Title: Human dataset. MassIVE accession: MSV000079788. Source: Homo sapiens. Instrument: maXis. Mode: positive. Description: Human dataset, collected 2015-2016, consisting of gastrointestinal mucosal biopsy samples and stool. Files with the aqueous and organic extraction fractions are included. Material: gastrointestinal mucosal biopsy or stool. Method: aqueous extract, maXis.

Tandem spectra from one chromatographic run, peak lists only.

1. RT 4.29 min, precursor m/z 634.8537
TALL:
213.087, 201.121, 197.131, 187.110, 185.130, 159.073, 141.099, 129.101, 120.079, 110.072

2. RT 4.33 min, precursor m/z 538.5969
TALL:
267.111, 219.113, 201.124, 167.079, 155.081, 136.074, 129.100, 127.050, 120.080, 110.072

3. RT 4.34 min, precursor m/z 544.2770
TALL:
446.258, 408.192, 316.203, 295.112, 267.114, 248.159, 203.116, 171.112, 129.101, 120.081

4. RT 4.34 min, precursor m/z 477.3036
TALL:
285.130, 284.124, 227.174, 218.150, 201.119, 199.180, 156.081, 155.081, 147.113, 127.086

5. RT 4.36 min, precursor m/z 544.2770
TALL:
447.255, 446.261, 267.114, 248.158, 203.118, 175.084, 136.076, 129.103, 120.082, 110.069

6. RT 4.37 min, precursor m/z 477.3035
TALL:
468.240, 307.674, 284.123, 227.175, 201.120, 199.180, 159.079, 155.080, 129.101, 110.067

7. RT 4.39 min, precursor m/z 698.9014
TALL:
412.214, 399.189, 325.185, 244.091, 229.117, 226.119, 213.085, 183.110, 155.083, 129.102

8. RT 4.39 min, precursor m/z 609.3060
TALL:
239.146, 205.098, 201.122, 186.085, 177.103, 165.101, 156.077, 136.074, 120.079, 110.072

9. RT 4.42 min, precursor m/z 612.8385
MEDIUM:
439.230, 243.109, 226.081, 201.125, 129.102
TALL:
299.171, 276.134, 165.102, 136.074, 120.080

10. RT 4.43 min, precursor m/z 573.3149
TALL:
471.278, 226.152, 201.122, 186.121, 159.091, 138.094, 136.075, 133.059, 129.103, 120.080

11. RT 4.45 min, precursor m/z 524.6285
MEDIUM:
201.123, 159.112, 159.076, 147.116
TALL:
226.157, 197.128, 136.076, 129.101, 120.080, 110.071

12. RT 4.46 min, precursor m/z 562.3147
TALL:
503.210, 258.151, 244.129, 226.120, 210.092, 209.091, 187.108, 155.079, 129.100, 120.080

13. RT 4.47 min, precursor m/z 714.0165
TALL:
332.107, 284.122, 277.117, 249.122, 235.107, 226.155, 213.088, 207.111, 129.101, 120.079

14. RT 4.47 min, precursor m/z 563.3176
TALL:
268.134, 262.140, 244.130, 229.116, 226.115, 215.139, 187.106, 183.145, 129.101, 120.079

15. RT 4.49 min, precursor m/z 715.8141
TALL:
332.109, 249.121, 235.106, 226.150, 217.079, 213.087, 207.114, 189.085, 175.120, 120.078

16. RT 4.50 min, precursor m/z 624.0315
SHORT:
624.031, 558.016, 477.987, 475.992, 455.985, 415.972, 413.974, 393.969
MEDIUM:
540.004
TALL:
622.029

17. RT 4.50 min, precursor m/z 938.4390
TALL:
586.278, 558.286, 515.247, 426.201, 333.173, 260.160, 229.116, 216.097, 201.123, 147.077

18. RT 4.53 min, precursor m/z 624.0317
SHORT:
624.031, 558.015, 477.988, 475.992, 455.986, 415.970, 413.975, 393.969
MEDIUM:
540.005
TALL:
622.029

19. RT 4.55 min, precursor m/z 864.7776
TALL:
650.332, 507.254, 396.224, 283.139, 259.091, 241.080, 226.117, 172.105, 127.084, 115.088

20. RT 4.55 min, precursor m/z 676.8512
TALL:
553.752, 298.214, 240.138, 213.085, 200.141, 195.075, 188.068, 185.128, 129.102, 110.070

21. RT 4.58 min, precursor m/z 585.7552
TALL:
558.014, 254.123, 253.117, 244.095, 226.156, 187.106, 166.086, 129.101, 120.080, 101.072

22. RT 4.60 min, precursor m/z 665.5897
MEDIUM:
623.031, 413.163, 271.139, 243.139, 183.150, 159.078, 143.117, 136.075, 129.101
TALL:
622.023

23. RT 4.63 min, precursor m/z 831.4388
MEDIUM:
201.122
TALL:
732.388, 731.884, 731.385, 244.165, 195.113, 187.107, 173.126, 129.103, 110.070

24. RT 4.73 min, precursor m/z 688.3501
TALL:
602.023, 540.004, 244.166, 235.110, 226.154, 201.123, 197.132, 187.108, 155.082, 120.081

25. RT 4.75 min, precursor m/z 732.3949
TALL:
246.132, 228.133, 226.150, 217.134, 215.140, 201.122, 159.090, 130.084, 129.101, 120.082

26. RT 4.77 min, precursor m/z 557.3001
MEDIUM:
251.145, 223.155, 213.159, 209.102, 171.113, 147.113, 129.102
TALL:
185.164, 120.080, 110.070

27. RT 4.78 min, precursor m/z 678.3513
MEDIUM:
215.137, 213.088, 212.105, 186.118
TALL:
480.251, 226.152, 201.123, 173.128, 129.103, 120.080

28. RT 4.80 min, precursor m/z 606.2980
TALL:
481.214, 283.143, 237.121, 235.116, 201.120, 166.060, 136.075, 129.101, 120.079, 110.071

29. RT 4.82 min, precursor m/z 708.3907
MEDIUM:
498.251, 332.195, 310.174, 270.143
TALL:
261.159, 234.167, 233.165, 216.133, 129.102, 120.080

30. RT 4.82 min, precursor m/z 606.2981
TALL:
227.103, 226.156, 213.085, 201.122, 169.130, 155.081, 136.074, 129.102, 120.079, 110.071

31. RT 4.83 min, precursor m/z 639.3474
TALL:
602.017, 251.117, 217.136, 213.086, 173.127, 169.132, 159.089, 129.101, 120.079, 110.070

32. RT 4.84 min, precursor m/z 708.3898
MEDIUM:
611.345, 288.160, 262.161, 187.105
TALL:
332.192, 261.159, 233.164, 216.135, 129.102, 120.080

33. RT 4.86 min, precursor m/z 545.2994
MEDIUM:
471.261, 240.133, 237.133, 215.136, 166.062
TALL:
220.107, 183.151, 159.091, 129.101, 120.081

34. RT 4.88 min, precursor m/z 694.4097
TALL:
622.029, 227.100, 213.159, 207.120, 201.119, 199.104, 185.163, 129.102, 120.082, 110.071

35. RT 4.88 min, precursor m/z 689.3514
TALL:
602.022, 540.008, 397.209, 351.201, 238.116, 212.105, 137.077, 136.074, 129.102, 110.071

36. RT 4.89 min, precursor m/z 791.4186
TALL:
659.347, 451.265, 350.215, 238.135, 237.133, 209.138, 159.090, 157.134, 129.101, 110.068

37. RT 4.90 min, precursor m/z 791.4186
TALL:
659.342, 602.316, 245.080, 237.135, 220.106, 214.118, 199.104, 166.061, 159.090, 129.103

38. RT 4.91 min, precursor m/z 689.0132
TALL:
602.019, 540.010, 213.081, 212.103, 209.103, 203.139, 201.122, 136.074, 129.101, 110.070

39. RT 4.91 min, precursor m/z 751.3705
TALL:
315.165, 240.134, 226.158, 199.107, 172.072, 159.073, 136.074, 129.101, 120.082, 104.053

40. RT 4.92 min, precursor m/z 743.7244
TALL:
660.349, 659.343, 602.325, 258.143, 186.124, 173.093, 159.076, 131.081, 129.102, 120.080

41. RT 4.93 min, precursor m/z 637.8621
MEDIUM:
250.116, 235.142, 228.177, 221.124, 171.149
TALL:
326.241, 227.173, 201.121, 199.179, 129.103

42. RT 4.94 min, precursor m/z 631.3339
TALL:
451.266, 237.132, 223.155, 209.138, 201.122, 183.113, 166.060, 159.089, 129.101, 110.071

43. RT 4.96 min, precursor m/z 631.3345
TALL:
350.217, 251.149, 238.133, 237.136, 225.097, 166.061, 159.091, 129.102, 120.079, 110.070

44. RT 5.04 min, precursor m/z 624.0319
SHORT:
624.032, 558.015, 477.988, 475.991, 455.985, 415.971, 413.975, 393.969
MEDIUM:
540.005
TALL:
622.029

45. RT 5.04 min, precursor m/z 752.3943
MEDIUM:
352.198, 244.092, 141.100
TALL:
237.132, 227.102, 187.071, 166.061, 129.101, 120.079, 110.073

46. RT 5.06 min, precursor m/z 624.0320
SHORT:
624.032, 558.014, 477.987, 475.992, 455.986, 415.971, 413.975, 393.969
MEDIUM:
540.004
TALL:
622.028

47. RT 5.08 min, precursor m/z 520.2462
MEDIUM:
382.182, 283.140, 207.124
TALL:
257.139, 237.122, 235.118, 192.100, 136.075, 120.080, 110.070

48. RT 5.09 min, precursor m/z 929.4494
MEDIUM:
284.137, 202.127, 159.090, 129.101, 120.081
TALL:
929.441, 694.324, 358.158, 229.117, 201.121

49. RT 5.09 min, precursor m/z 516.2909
TALL:
258.140, 256.164, 244.130, 201.123, 193.093, 187.108, 173.128, 143.079, 130.102, 129.101

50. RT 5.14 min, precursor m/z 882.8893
TALL:
756.338, 696.278, 643.255, 573.219, 572.217, 501.179, 473.186, 388.097, 273.068, 231.060

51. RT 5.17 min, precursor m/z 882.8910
TALL:
811.301, 756.337, 643.254, 572.217, 501.181, 473.186, 438.184, 388.099, 273.069, 231.060

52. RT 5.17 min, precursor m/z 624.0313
SHORT:
624.031, 558.014, 477.987, 475.993, 455.985, 415.971, 413.976, 393.970
MEDIUM:
540.005
TALL:
622.029

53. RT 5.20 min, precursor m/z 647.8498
TALL:
326.176, 227.101, 213.159, 201.119, 199.109, 185.163, 171.114, 129.103, 120.083, 102.051

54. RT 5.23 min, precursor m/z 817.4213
TALL:
357.178, 286.139, 231.098, 227.107, 213.090, 212.102, 171.112, 159.093, 143.117, 129.102

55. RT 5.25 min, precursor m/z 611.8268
TALL:
436.249, 215.123, 200.136, 187.072, 183.147, 159.077, 141.065, 136.073, 129.101, 110.071

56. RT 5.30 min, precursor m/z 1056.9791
MEDIUM:
344.189, 261.114, 215.145, 201.127, 149.078, 129.105, 104.056
TALL:
373.198, 260.112, 187.149

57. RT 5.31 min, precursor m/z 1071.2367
TALL:
401.174, 373.198, 344.182, 260.112, 243.139, 229.162, 215.143, 201.129, 187.151, 129.107

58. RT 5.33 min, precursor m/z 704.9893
MEDIUM:
201.127, 104.055
TALL:
260.112, 215.143, 187.148, 186.127, 149.078, 136.079, 129.105, 110.074

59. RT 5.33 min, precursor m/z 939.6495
MEDIUM:
520.268, 261.115, 243.138, 201.128, 149.078
TALL:
373.201, 260.112, 215.144, 187.148, 129.105

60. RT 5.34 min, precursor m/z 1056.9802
MEDIUM:
401.176, 373.200, 344.193, 261.116, 215.142, 201.127, 173.136
TALL:
260.112, 149.077, 129.106
